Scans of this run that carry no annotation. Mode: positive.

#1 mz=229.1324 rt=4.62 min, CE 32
70.065 : 0.07 | 86.096 : 0.57 |
116.071 : 1.00

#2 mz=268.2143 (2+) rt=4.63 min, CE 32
58.065 : 0.35 | 81.070 : 1.00 |
84.081 : 0.52 | 99.080 : 0.76 |
112.112 : 0.83 | 201.659 : 0.39 |
250.696 : 0.43 | 259.210 : 0.49 |
259.704 : 0.43 | 268.213 : 0.87

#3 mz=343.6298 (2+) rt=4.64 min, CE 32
87.055 : 0.57 | 88.039 : 0.39 |
110.071 : 0.45 | 130.065 : 0.45 |
159.092 : 0.31 | 188.071 : 0.27 |
201.124 : 1.00 | 229.118 : 0.27 |
253.093 : 0.28 | 305.598 : 0.36

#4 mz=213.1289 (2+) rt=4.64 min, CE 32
72.081 : 0.89 | 86.096 : 0.56 |
110.071 : 1.00 | 166.062 : 0.19 |
190.126 : 0.34 | 195.087 : 0.37 |
198.985 : 0.19 | 237.134 : 0.53 |
294.156 : 0.32 | 326.183 : 0.26

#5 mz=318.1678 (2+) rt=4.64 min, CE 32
84.044 : 0.11 | 85.028 : 0.15 |
110.071 : 0.22 | 130.049 : 0.15 |
156.078 : 0.10 | 203.628 : 0.15 |
286.161 : 0.16 | 295.165 : 0.56 |
295.669 : 0.20 | 318.168 : 1.00

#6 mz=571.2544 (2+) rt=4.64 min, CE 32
84.081 : 0.10 | 110.071 : 0.53 |
113.071 : 0.08 | 129.102 : 0.10 |
253.092 : 0.18 | 421.717 : 0.11 |
540.254 : 0.09 | 540.747 : 0.09 |
549.261 : 1.00 | 549.762 : 0.52

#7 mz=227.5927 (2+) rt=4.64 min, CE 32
84.081 : 0.15 | 86.097 : 0.34 |
160.093 : 0.15 | 168.926 : 0.28 |
183.912 : 1.00 | 185.927 : 0.34 |
201.923 : 0.28 | 203.939 : 0.41 |
213.923 : 0.25 | 230.005 : 0.15

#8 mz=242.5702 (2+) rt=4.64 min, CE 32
104.108 : 0.11 | 110.071 : 0.13 |
183.912 : 1.00 | 184.050 : 0.10 |
184.914 : 0.09 | 196.920 : 0.17 |
201.922 : 0.34 | 227.939 : 0.38 |
229.002 : 0.18 | 229.918 : 0.12

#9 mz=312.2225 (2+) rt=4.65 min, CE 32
58.065 : 0.15 | 84.081 : 0.17 |
110.072 : 0.18 | 112.112 : 0.25 |
294.705 : 0.20 | 299.062 : 0.34 |
303.115 : 0.20 | 303.215 : 0.14 |
303.712 : 0.29 | 312.223 : 1.00

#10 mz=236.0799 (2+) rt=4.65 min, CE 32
86.097 : 0.17 | 178.068 : 0.42 |
178.566 : 0.09 | 187.074 : 1.00 |
187.575 : 0.21 | 190.567 : 0.17 |
225.019 : 0.17 | 236.083 : 0.10 |
284.096 : 0.11 | 355.128 : 0.14

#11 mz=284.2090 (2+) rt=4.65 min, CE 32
58.066 : 0.37 | 81.070 : 0.41 |
84.081 : 0.46 | 110.071 : 0.59 |
112.112 : 1.00 | 182.060 : 0.52 |
266.695 : 0.44 | 275.203 : 0.58 |
275.701 : 0.44 | 286.011 : 0.48

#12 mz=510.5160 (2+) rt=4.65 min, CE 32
84.081 : 0.39 | 86.096 : 0.33 |
110.071 : 1.00 | 129.102 : 0.27 |
136.074 : 0.52 | 147.076 : 0.28 |
156.076 : 0.29 | 209.103 : 0.45 |
510.515 : 0.35 | 670.338 : 0.28

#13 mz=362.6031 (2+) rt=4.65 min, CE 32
86.096 : 0.11 | 130.065 : 1.00 |
159.092 : 0.71 | 188.071 : 0.21 |
202.553 : 0.24 | 215.561 : 0.11 |
231.063 : 0.14 | 353.598 : 0.56 |
354.100 : 0.15 | 362.603 : 0.39

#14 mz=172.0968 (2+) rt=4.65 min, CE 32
80.945 : 0.05 | 116.967 : 0.08 |
129.986 : 0.04 | 130.982 : 0.09 |
141.003 : 0.05 | 144.997 : 0.05 |
154.087 : 0.04 | 156.997 : 0.06 |
158.017 : 0.53 | 159.013 : 1.00

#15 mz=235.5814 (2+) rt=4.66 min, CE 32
86.096 : 0.10 | 169.061 : 0.11 |
178.068 : 0.36 | 187.073 : 1.00 |
187.576 : 0.12 | 190.567 : 0.16 |
199.572 : 0.10 | 206.063 : 0.10 |
225.019 : 0.14 | 235.582 : 0.41

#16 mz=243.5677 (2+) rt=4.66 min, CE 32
60.081 : 0.04 | 83.049 : 0.15 |
85.028 : 1.00 | 101.060 : 0.06 |
185.081 : 0.63

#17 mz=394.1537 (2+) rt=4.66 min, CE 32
74.060 : 0.34 | 87.055 : 0.15 |
88.039 : 0.19 | 102.055 : 0.23 |
110.071 : 0.42 | 120.066 : 0.85 |
130.065 : 1.00 | 159.092 : 0.23 |
253.093 : 0.24 | 482.164 : 0.19

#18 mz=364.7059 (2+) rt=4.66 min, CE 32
70.065 : 0.07 | 84.044 : 0.08 |
86.097 : 0.08 | 112.087 : 0.06 |
128.071 : 0.06 | 222.656 : 0.09 |
230.635 : 0.06 | 287.179 : 0.11 |
308.164 : 0.36 | 364.706 : 1.00

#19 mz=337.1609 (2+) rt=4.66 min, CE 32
70.065 : 0.29 | 72.081 : 0.21 |
84.045 : 0.27 | 98.097 : 0.26 |
102.055 : 0.25 | 114.055 : 0.21 |
152.071 : 0.26 | 195.112 : 0.25 |
213.123 : 1.00 | 433.203 : 0.86

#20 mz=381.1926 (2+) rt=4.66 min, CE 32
84.044 : 0.57 | 87.056 : 1.00 |
88.040 : 0.50 | 143.082 : 0.52 |
188.104 : 0.46 | 349.677 : 0.43 |
372.190 : 0.76 | 372.682 : 0.70 |
417.244 : 0.76 | 546.290 : 0.64

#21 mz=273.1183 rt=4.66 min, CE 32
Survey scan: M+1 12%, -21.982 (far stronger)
77.969 : 0.01 | 158.019 : 0.01 |
160.035 : 0.02 | 202.910 : 0.02 |
216.048 : 0.06 | 226.956 : 0.01 |
255.108 : 0.01 | 258.901 : 0.02 |
273.118 : 1.00

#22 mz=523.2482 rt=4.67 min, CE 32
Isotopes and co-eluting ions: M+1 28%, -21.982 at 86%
110.071 : 0.03 | 273.118 : 1.00 |
523.248 : 0.38

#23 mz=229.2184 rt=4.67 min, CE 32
70.065 : 0.07 | 86.096 : 0.57 |
116.071 : 1.00

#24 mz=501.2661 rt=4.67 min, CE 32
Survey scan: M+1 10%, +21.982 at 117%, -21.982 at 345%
273.118 : 1.00

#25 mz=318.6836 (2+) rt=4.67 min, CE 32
84.044 : 0.24 | 110.071 : 0.21 |
130.050 : 0.41 | 232.156 : 0.14 |
246.157 : 0.16 | 255.160 : 0.18 |
269.156 : 0.17 | 295.680 : 0.39 |
296.181 : 0.14 | 318.683 : 1.00

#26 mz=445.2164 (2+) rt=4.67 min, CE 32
72.081 : 1.00 | 84.044 : 0.40 |
84.081 : 0.19 | 102.055 : 0.17 |
118.086 : 0.22 | 129.102 : 0.62 |
239.150 : 0.14 | 240.134 : 0.18 |
337.150 : 0.15 | 355.161 : 0.38

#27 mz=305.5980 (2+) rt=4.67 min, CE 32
72.081 : 0.62 | 84.044 : 0.90 |
86.097 : 0.42 | 88.040 : 0.51 |
110.072 : 1.00 | 170.060 : 0.40 |
218.869 : 0.61 | 273.591 : 0.55 |
282.596 : 0.63 | 296.597 : 0.33

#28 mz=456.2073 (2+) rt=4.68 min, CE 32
72.081 : 0.44 | 84.044 : 0.30 |
102.055 : 0.24 | 129.102 : 0.21 |
355.162 : 0.16 | 397.668 : 0.24 |
406.674 : 0.14 | 447.202 : 0.84 |
447.703 : 0.33 | 456.207 : 1.00

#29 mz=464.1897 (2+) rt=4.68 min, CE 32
72.081 : 0.53 | 84.044 : 0.19 |
86.097 : 0.20 | 342.156 : 0.26 |
399.669 : 0.26 | 405.651 : 0.42 |
414.657 : 0.36 | 455.185 : 0.73 |
455.686 : 0.30 | 464.190 : 1.00

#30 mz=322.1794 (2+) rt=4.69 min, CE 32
70.065 : 0.09 | 84.044 : 0.08 |
86.096 : 0.11 | 166.114 : 0.09 |
222.657 : 0.14 | 243.643 : 0.60 |
244.143 : 0.09 | 291.671 : 0.08 |
300.185 : 1.00 | 300.686 : 0.28

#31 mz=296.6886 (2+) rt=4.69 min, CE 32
84.081 : 0.22 | 243.178 : 0.13 |
251.175 : 0.12 | 265.173 : 0.25 |
265.675 : 0.08 | 281.051 : 0.21 |
283.031 : 0.19 | 296.688 : 0.46 |
299.061 : 1.00 | 308.222 : 0.14

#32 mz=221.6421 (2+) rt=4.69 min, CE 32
70.065 : 0.65 | 84.960 : 0.16 |
86.096 : 0.26 | 116.071 : 1.00 |
138.066 : 0.07 | 193.018 : 0.07 |
197.103 : 0.85 | 214.130 : 0.83 |
299.220 : 0.16 | 327.214 : 0.10

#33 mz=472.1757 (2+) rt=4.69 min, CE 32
72.081 : 1.00 | 84.045 : 0.29 |
84.081 : 0.46 | 129.102 : 0.61 |
240.135 : 0.25 | 355.158 : 0.24 |
404.631 : 0.25 | 454.163 : 0.45 |
454.667 : 0.24 | 463.172 : 0.68

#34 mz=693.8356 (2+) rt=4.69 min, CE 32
101.071 : 0.05 | 110.071 : 0.20 |
129.103 : 0.08 | 276.156 : 0.07 |
620.307 : 0.08 | 637.294 : 0.18 |
637.799 : 0.07 | 684.826 : 0.06 |
693.840 : 1.00 | 1176.508 : 0.05

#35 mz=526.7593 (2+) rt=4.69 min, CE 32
84.045 : 0.21 | 84.081 : 0.26 |
86.097 : 0.22 | 110.071 : 0.49 |
129.103 : 0.46 | 158.093 : 0.19 |
355.160 : 0.26 | 496.251 : 0.25 |
504.765 : 1.00 | 505.260 : 0.48

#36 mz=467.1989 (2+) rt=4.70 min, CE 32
72.081 : 0.21 | 110.071 : 0.10 |
337.149 : 0.09 | 417.661 : 0.20 |
435.172 : 0.10 | 458.179 : 0.14 |
467.199 : 1.00 | 568.271 : 0.10 |
667.340 : 0.11 | 911.407 : 0.15

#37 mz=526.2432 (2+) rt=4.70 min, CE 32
84.045 : 0.32 | 84.080 : 0.38 |
86.096 : 0.33 | 110.071 : 0.58 |
129.102 : 0.51 | 158.093 : 0.19 |
355.159 : 0.43 | 413.130 : 0.29 |
496.250 : 0.23 | 504.765 : 1.00

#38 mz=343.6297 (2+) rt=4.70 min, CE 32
84.081 : 0.16 | 86.096 : 0.19 |
87.055 : 0.28 | 88.040 : 0.14 |
110.072 : 0.14 | 130.065 : 0.11 |
159.092 : 0.10 | 201.124 : 1.00 |
229.118 : 0.27 | 305.601 : 0.11

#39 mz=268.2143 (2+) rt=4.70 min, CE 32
81.070 : 1.00 | 84.081 : 0.32 |
99.081 : 0.73 | 112.112 : 0.73 |
194.020 : 0.36 | 201.660 : 0.41 |
210.173 : 0.33 | 259.210 : 0.27 |
259.703 : 0.29 | 268.215 : 0.78

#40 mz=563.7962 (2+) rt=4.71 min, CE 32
84.045 : 0.39 | 84.081 : 0.52 |
106.050 : 0.39 | 110.072 : 0.34 |
129.102 : 0.68 | 185.092 : 0.19 |
260.124 : 0.91 | 563.796 : 1.00 |
678.334 : 0.16 | 867.468 : 0.37

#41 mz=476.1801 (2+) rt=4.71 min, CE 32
70.065 : 0.36 | 72.081 : 0.92 |
84.045 : 0.34 | 84.081 : 0.46 |
86.097 : 0.33 | 110.071 : 1.00 |
129.103 : 0.45 | 186.124 : 0.22 |
476.176 : 0.42 | 607.282 : 0.19

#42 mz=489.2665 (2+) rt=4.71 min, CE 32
84.081 : 0.20 | 110.072 : 0.26 |
129.102 : 1.00 | 222.124 : 0.12 |
239.149 : 0.51 | 240.134 : 0.49 |
355.162 : 0.28 | 372.184 : 0.13 |
471.256 : 0.53 | 472.241 : 0.50

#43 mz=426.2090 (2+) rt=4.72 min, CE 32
70.065 : 0.20 | 72.081 : 0.13 |
83.060 : 0.13 | 84.044 : 0.26 |
84.081 : 0.52 | 86.096 : 0.18 |
110.071 : 1.00 | 129.103 : 0.43 |
302.808 : 0.12 | 381.245 : 0.52

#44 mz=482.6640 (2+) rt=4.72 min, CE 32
70.065 : 0.13 | 84.044 : 0.31 |
84.081 : 0.41 | 110.071 : 1.00 |
129.102 : 0.32 | 252.137 : 0.12 |
303.805 : 0.11 | 419.851 : 0.20 |
477.479 : 0.16 | 477.745 : 0.11

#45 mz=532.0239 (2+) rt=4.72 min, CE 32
84.081 : 0.57 | 110.071 : 1.00 |
129.102 : 0.52 | 209.092 : 0.38 |
269.162 : 0.31 | 382.242 : 0.31 |
487.291 : 0.33 | 523.273 : 0.31 |
527.520 : 0.56 | 527.773 : 0.61

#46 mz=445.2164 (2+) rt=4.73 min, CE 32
72.081 : 1.00 | 84.045 : 0.36 |
84.081 : 0.21 | 102.056 : 0.22 |
118.086 : 0.31 | 129.102 : 0.69 |
239.149 : 0.23 | 240.135 : 0.27 |
337.150 : 0.28 | 355.159 : 0.91

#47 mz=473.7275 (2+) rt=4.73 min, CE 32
72.081 : 0.59 | 84.044 : 0.27 |
102.055 : 0.36 | 129.102 : 0.55 |
141.066 : 0.76 | 159.076 : 1.00 |
187.072 : 0.64 | 240.134 : 0.25 |
361.207 : 0.24 | 760.383 : 0.31

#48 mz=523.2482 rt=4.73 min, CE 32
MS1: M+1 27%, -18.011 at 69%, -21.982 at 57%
216.048 : 0.03 | 273.118 : 1.00 |
523.248 : 0.39

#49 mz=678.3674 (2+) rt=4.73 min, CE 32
110.071 : 0.17 | 129.102 : 0.16 |
147.077 : 0.06 | 201.123 : 0.20 |
229.118 : 0.06 | 234.109 : 0.07 |
266.162 : 0.06 | 343.161 : 0.08 |
414.198 : 0.07 | 678.368 : 1.00

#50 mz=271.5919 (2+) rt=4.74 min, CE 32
61.040 : 0.12 | 84.045 : 0.10 |
86.096 : 0.36 | 166.098 : 0.23 |
212.103 : 1.00 | 229.129 : 0.13 |
254.566 : 0.08 | 263.078 : 0.21 |
271.593 : 0.19 | 429.093 : 0.09

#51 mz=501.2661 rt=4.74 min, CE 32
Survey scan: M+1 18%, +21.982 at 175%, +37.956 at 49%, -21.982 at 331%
72.081 : 0.05 | 273.118 : 1.00

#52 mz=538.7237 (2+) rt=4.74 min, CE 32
84.044 : 0.28 | 87.055 : 0.24 |
101.071 : 0.22 | 130.065 : 0.41 |
133.061 : 1.00 | 186.087 : 0.23 |
226.082 : 0.23 | 227.065 : 0.21 |
243.109 : 0.33 | 244.092 : 0.35

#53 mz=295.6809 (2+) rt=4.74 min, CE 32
84.044 : 0.36 | 84.081 : 0.19 |
102.055 : 0.12 | 120.081 : 0.83 |
166.086 : 1.00 | 231.113 : 0.69 |
264.162 : 0.18 | 277.119 : 0.75 |
278.120 : 0.15 | 295.681 : 0.37

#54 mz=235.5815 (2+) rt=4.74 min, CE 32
84.959 : 0.11 | 86.096 : 0.20 |
122.079 : 0.22 | 178.069 : 0.26 |
187.074 : 1.00 | 199.570 : 0.12 |
220.982 : 0.16 | 221.977 : 0.12 |
235.583 : 0.42 | 355.127 : 0.13

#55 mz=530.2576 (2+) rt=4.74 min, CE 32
84.045 : 0.57 | 84.081 : 0.65 |
86.097 : 1.00 | 101.070 : 0.25 |
110.071 : 0.81 | 129.102 : 0.72 |
133.061 : 0.50 | 187.144 : 0.28 |
244.092 : 0.40 | 530.258 : 0.31

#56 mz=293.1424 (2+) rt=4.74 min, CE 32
70.065 : 0.33 | 110.072 : 1.00 |
120.081 : 1.00 | 213.098 : 0.62 |
223.083 : 0.29 | 231.113 : 0.99 |
232.624 : 0.55 | 235.120 : 0.37 |
284.136 : 0.63 | 310.146 : 0.49

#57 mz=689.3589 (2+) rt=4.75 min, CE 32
110.071 : 0.35 | 129.102 : 0.32 |
183.113 : 0.33 | 201.123 : 0.39 |
296.197 : 0.31 | 584.600 : 0.41 |
584.929 : 0.34 | 876.390 : 1.00 |
876.889 : 0.80 | 877.389 : 0.37

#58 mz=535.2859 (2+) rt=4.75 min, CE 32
84.081 : 0.33 | 110.071 : 0.10 |
112.112 : 0.27 | 129.103 : 0.34 |
129.138 : 0.20 | 159.092 : 0.09 |
203.103 : 1.00 | 407.290 : 0.16 |
517.414 : 0.12 | 867.469 : 0.26

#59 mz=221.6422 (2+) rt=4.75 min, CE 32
70.065 : 0.69 | 86.096 : 0.27 |
116.071 : 1.00 | 138.069 : 0.09 |
155.081 : 0.09 | 172.109 : 0.06 |
197.103 : 0.91 | 214.130 : 0.82 |
299.220 : 0.17 | 327.214 : 0.09

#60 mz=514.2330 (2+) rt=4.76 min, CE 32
110.071 : 0.40 | 207.124 : 0.27 |
236.067 : 0.22 | 253.093 : 0.11 |
421.717 : 0.16 | 462.242 : 0.11 |
483.234 : 0.19 | 492.238 : 1.00 |
492.740 : 0.47 | 705.370 : 0.14

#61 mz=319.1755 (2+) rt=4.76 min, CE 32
84.044 : 0.13 | 85.028 : 0.11 |
110.071 : 0.12 | 130.050 : 0.13 |
232.157 : 0.10 | 246.154 : 0.25 |
255.159 : 0.11 | 296.173 : 0.51 |
296.675 : 0.12 | 319.176 : 1.00

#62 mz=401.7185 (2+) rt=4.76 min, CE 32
72.081 : 0.59 | 84.044 : 0.51 |
84.080 : 0.28 | 86.096 : 1.00 |
102.055 : 0.25 | 129.102 : 0.65 |
147.113 : 0.36 | 261.156 : 0.33 |
332.194 : 0.82 | 431.259 : 0.40

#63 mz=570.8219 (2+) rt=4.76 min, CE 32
84.081 : 0.16 | 86.096 : 0.25 |
110.071 : 0.39 | 129.102 : 0.24 |
201.123 : 0.48 | 229.116 : 0.09 |
343.158 : 0.08 | 561.812 : 0.09 |
562.319 : 0.09 | 570.821 : 1.00

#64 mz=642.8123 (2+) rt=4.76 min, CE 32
110.071 : 0.49 | 141.102 : 0.10 |
186.124 : 0.50 | 214.118 : 0.21 |
546.775 : 0.09 | 633.809 : 0.14 |
634.302 : 0.11 | 642.813 : 1.00 |
972.443 : 0.11 | 1071.501 : 0.15

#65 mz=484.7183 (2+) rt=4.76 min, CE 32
72.081 : 0.22 | 84.044 : 0.17 |
84.081 : 0.26 | 102.055 : 0.17 |
110.071 : 0.30 | 129.102 : 0.30 |
141.066 : 0.27 | 159.076 : 0.31 |
187.071 : 0.15 | 484.719 : 1.00

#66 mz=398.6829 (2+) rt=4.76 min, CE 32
84.044 : 0.79 | 86.096 : 0.44 |
110.072 : 1.00 | 129.103 : 0.48 |
130.050 : 0.58 | 136.087 : 0.48 |
147.077 : 0.45 | 164.082 : 0.50 |
201.123 : 0.65 | 269.111 : 0.48

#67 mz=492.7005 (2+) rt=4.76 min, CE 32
70.065 : 0.41 | 72.081 : 0.93 |
84.044 : 1.00 | 84.081 : 0.41 |
102.055 : 0.72 | 110.072 : 0.42 |
129.102 : 0.75 | 130.049 : 0.41 |
477.241 : 0.66 | 609.807 : 0.66

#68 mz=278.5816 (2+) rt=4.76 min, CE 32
84.044 : 0.32 | 85.028 : 0.27 |
116.070 : 0.26 | 129.139 : 0.19 |
136.075 : 0.25 | 149.022 : 0.63 |
234.077 : 0.94 | 234.578 : 0.25 |
235.123 : 1.00 | 256.584 : 0.37

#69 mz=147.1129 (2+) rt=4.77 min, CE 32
84.045 : 0.10 | 84.081 : 1.00 |
118.065 : 0.06 | 119.051 : 0.07 |
119.069 : 0.50 | 130.050 : 0.08 |
130.086 : 0.66 | 132.959 : 0.07 |
147.114 : 0.19 | 215.875 : 0.05

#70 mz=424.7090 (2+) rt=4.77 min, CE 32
60.045 : 0.17 | 70.065 : 0.87 |
72.081 : 1.00 | 84.045 : 0.30 |
84.081 : 0.34 | 86.096 : 0.52 |
101.071 : 0.18 | 110.071 : 0.38 |
129.102 : 0.28 | 187.144 : 0.46

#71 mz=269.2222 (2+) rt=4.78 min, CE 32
81.070 : 0.04 | 112.112 : 0.03 |
182.058 : 0.50 | 210.053 : 1.00 |
260.710 : 0.04 | 269.222 : 0.06

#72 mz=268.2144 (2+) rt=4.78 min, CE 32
81.070 : 0.17 | 84.081 : 0.05 |
99.080 : 0.13 | 112.112 : 0.12 |
182.058 : 0.50 | 201.659 : 0.08 |
210.053 : 1.00 | 210.173 : 0.06 |
259.703 : 0.04 | 268.214 : 0.13

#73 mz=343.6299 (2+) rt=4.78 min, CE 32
84.081 : 0.53 | 110.071 : 1.00 |
130.066 : 0.90 | 159.092 : 0.46 |
207.125 : 0.29 | 308.143 : 0.36 |
322.489 : 0.45 | 328.494 : 0.66 |
328.832 : 0.29 | 404.260 : 0.29

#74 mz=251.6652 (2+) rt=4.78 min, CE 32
84.044 : 0.13 | 84.081 : 0.35 |
86.096 : 1.00 | 129.102 : 0.19 |
130.086 : 0.62 | 138.053 : 0.68 |
147.113 : 0.59 | 154.084 : 0.33 |
197.129 : 0.31 | 260.196 : 0.15

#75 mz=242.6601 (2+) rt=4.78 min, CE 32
84.045 : 0.13 | 84.081 : 0.61 |
86.096 : 1.00 | 129.067 : 0.11 |
129.102 : 0.17 | 130.086 : 0.65 |
147.113 : 0.51 | 183.912 : 0.16 |
197.129 : 0.27 | 260.196 : 0.08

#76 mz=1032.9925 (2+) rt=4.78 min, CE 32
173.128 : 0.03 | 183.113 : 0.04 |
195.087 : 0.04 | 201.123 : 0.04 |
428.177 : 0.04 | 876.384 : 0.11 |
876.883 : 0.07 | 1023.971 : 0.03 |
1024.474 : 0.04 | 1032.979 : 1.00

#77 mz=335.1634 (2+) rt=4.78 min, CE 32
70.065 : 0.31 | 72.044 : 0.21 |
74.060 : 0.44 | 110.071 : 1.00 |
118.050 : 0.42 | 160.060 : 0.19 |
187.108 : 0.75 | 205.082 : 0.32 |
251.150 : 0.44 | 324.169 : 0.21

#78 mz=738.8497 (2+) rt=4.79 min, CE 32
129.102 : 0.10 | 552.296 : 0.08 |
576.309 : 0.08 | 609.809 : 0.10 |
674.329 : 0.18 | 674.823 : 0.07 |
691.336 : 0.08 | 729.849 : 0.18 |
730.336 : 0.09 | 738.853 : 1.00

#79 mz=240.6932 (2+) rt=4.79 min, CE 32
72.081 : 0.63 | 129.102 : 0.22 |
165.133 : 0.37 | 213.665 : 0.50 |
214.168 : 0.53 | 222.668 : 1.00 |
223.174 : 0.61 | 227.020 : 0.54 |
229.000 : 0.49 | 409.302 : 0.33

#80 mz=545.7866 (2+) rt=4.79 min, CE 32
84.044 : 0.23 | 84.081 : 0.63 |
86.097 : 0.36 | 110.072 : 0.52 |
120.081 : 0.22 | 129.102 : 1.00 |
420.242 : 0.25 | 438.558 : 0.33 |
657.333 : 0.41 | 657.831 : 0.29

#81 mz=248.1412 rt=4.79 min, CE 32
60.081 : 0.30 | 61.084 : 0.08 |
144.080 : 0.03 | 145.084 : 0.06 |
146.060 : 0.19 | 147.063 : 0.32 |
188.071 : 0.30 | 189.074 : 1.00

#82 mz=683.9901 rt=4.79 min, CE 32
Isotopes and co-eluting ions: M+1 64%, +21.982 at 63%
70.065 : 0.57 | 84.081 : 0.50 |
86.096 : 0.56 | 110.071 : 1.00 |
129.103 : 0.63 | 302.772 : 0.44

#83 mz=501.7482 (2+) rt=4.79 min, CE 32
84.081 : 0.29 | 86.096 : 0.68 |
129.102 : 0.63 | 130.086 : 0.32 |
147.113 : 0.74 | 215.139 : 1.00 |
243.133 : 0.48 | 260.197 : 0.73 |
273.118 : 0.52 | 484.313 : 0.51

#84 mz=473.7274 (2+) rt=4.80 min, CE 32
72.081 : 0.77 | 84.045 : 0.50 |
84.081 : 0.51 | 102.055 : 0.38 |
110.072 : 0.47 | 129.102 : 0.96 |
141.066 : 0.69 | 159.076 : 1.00 |
187.073 : 0.54 | 239.151 : 0.30

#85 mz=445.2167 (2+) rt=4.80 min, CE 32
72.081 : 0.22 | 84.045 : 0.11 |
84.081 : 0.75 | 86.096 : 0.12 |
110.071 : 0.11 | 129.102 : 1.00 |
147.077 : 0.09 | 186.124 : 0.15 |
201.124 : 0.08 | 355.159 : 0.10

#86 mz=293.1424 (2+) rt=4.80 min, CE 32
110.071 : 0.79 | 120.081 : 0.96 |
213.097 : 0.57 | 231.113 : 1.00 |
232.625 : 0.45 | 234.077 : 0.44 |
279.048 : 0.49 | 284.137 : 0.74 |
293.146 : 0.97 | 310.150 : 0.56

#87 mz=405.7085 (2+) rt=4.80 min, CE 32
86.096 : 0.35 | 87.055 : 0.19 |
129.102 : 0.26 | 136.087 : 0.45 |
164.082 : 0.25 | 292.139 : 0.18 |
327.173 : 0.21 | 375.200 : 0.18 |
383.714 : 1.00 | 384.215 : 0.35

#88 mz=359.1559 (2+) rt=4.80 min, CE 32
70.065 : 0.33 | 72.081 : 0.55 |
84.045 : 0.38 | 88.039 : 0.42 |
102.055 : 0.35 | 130.050 : 0.30 |
152.071 : 0.33 | 239.102 : 0.29 |
257.113 : 0.46 | 433.204 : 1.00

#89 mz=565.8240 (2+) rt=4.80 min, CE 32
84.081 : 0.30 | 86.096 : 0.26 |
129.102 : 1.00 | 186.123 : 0.17 |
215.139 : 0.10 | 234.108 : 0.11 |
240.134 : 0.13 | 444.761 : 0.18 |
565.824 : 0.93 | 647.335 : 0.12

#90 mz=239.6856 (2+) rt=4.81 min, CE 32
58.065 : 0.12 | 129.103 : 0.09 |
199.146 : 0.10 | 213.162 : 0.51 |
213.664 : 0.13 | 222.167 : 1.00 |
222.669 : 0.25 | 225.042 : 0.12 |
230.680 : 0.22 | 231.177 : 0.12

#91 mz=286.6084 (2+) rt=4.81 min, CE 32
110.071 : 0.53 | 130.065 : 1.00 |
159.092 : 0.21 | 170.060 : 0.19 |
188.071 : 0.47 | 206.092 : 0.31 |
246.087 : 0.18 | 253.093 : 0.41 |
254.601 : 0.16 | 263.606 : 0.49

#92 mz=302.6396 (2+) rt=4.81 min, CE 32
72.081 : 0.28 | 85.028 : 0.49 |
90.055 : 0.56 | 110.071 : 0.72 |
136.075 : 0.39 | 166.062 : 0.25 |
273.133 : 0.19 | 284.105 : 0.32 |
301.130 : 1.00 | 515.229 : 0.31

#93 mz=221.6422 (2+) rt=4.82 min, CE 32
58.066 : 0.15 | 70.065 : 0.65 |
86.097 : 0.27 | 102.091 : 0.34 |
116.071 : 1.00 | 123.117 : 0.27 |
197.103 : 0.87 | 214.130 : 0.83 |
258.170 : 0.36 | 299.219 : 0.21

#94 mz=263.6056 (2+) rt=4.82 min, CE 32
88.039 : 0.27 | 110.071 : 0.65 |
159.092 : 0.52 | 206.092 : 1.00 |
233.595 : 0.23 | 246.087 : 0.44 |
254.600 : 0.29 | 255.095 : 0.25 |
263.606 : 0.38 | 274.119 : 0.18

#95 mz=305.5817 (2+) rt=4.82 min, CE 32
130.065 : 1.00 | 131.069 : 0.08 |
159.092 : 0.05 | 188.071 : 0.05 |
248.072 : 0.08 | 291.038 : 0.04 |
296.577 : 0.07 | 305.583 : 0.16 |
308.067 : 0.09 | 481.096 : 0.05

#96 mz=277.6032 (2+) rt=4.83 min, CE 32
88.039 : 0.44 | 110.071 : 0.95 |
130.065 : 0.89 | 159.092 : 0.54 |
206.092 : 0.80 | 246.087 : 0.60 |
253.093 : 0.33 | 254.601 : 0.51 |
255.095 : 0.34 | 263.606 : 1.00

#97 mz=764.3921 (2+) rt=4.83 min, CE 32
110.072 : 0.18 | 130.050 : 0.19 |
147.076 : 0.32 | 166.061 : 0.16 |
220.108 : 0.11 | 237.135 : 0.33 |
294.157 : 0.12 | 362.168 : 0.09 |
691.365 : 0.13 | 764.395 : 1.00

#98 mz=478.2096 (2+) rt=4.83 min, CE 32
86.096 : 0.14 | 110.072 : 1.00 |
112.112 : 0.25 | 129.139 : 0.20 |
350.234 : 0.23 | 404.287 : 0.19 |
447.208 : 0.17 | 456.214 : 0.75 |
456.716 : 0.31 | 669.329 : 0.13

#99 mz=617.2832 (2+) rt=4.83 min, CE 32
86.097 : 0.63 | 101.071 : 0.43 |
102.055 : 0.81 | 110.072 : 0.84 |
129.102 : 0.82 | 130.050 : 0.95 |
147.077 : 1.00 | 156.078 : 0.45 |
234.109 : 0.71 | 259.093 : 0.58

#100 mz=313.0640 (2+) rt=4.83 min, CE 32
130.065 : 1.00 | 159.092 : 0.08 |
170.060 : 0.06 | 187.063 : 0.16 |
188.071 : 0.14 | 218.996 : 0.06 |
279.018 : 0.14 | 281.051 : 0.09 |
299.063 : 0.35 | 307.010 : 0.09

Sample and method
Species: Homo sapiens
MS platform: Thermo Q Exactive HF-X Orbitrap
Material: seminal plasma
Clinical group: normal semen quality
Birth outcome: Live birth
Sample: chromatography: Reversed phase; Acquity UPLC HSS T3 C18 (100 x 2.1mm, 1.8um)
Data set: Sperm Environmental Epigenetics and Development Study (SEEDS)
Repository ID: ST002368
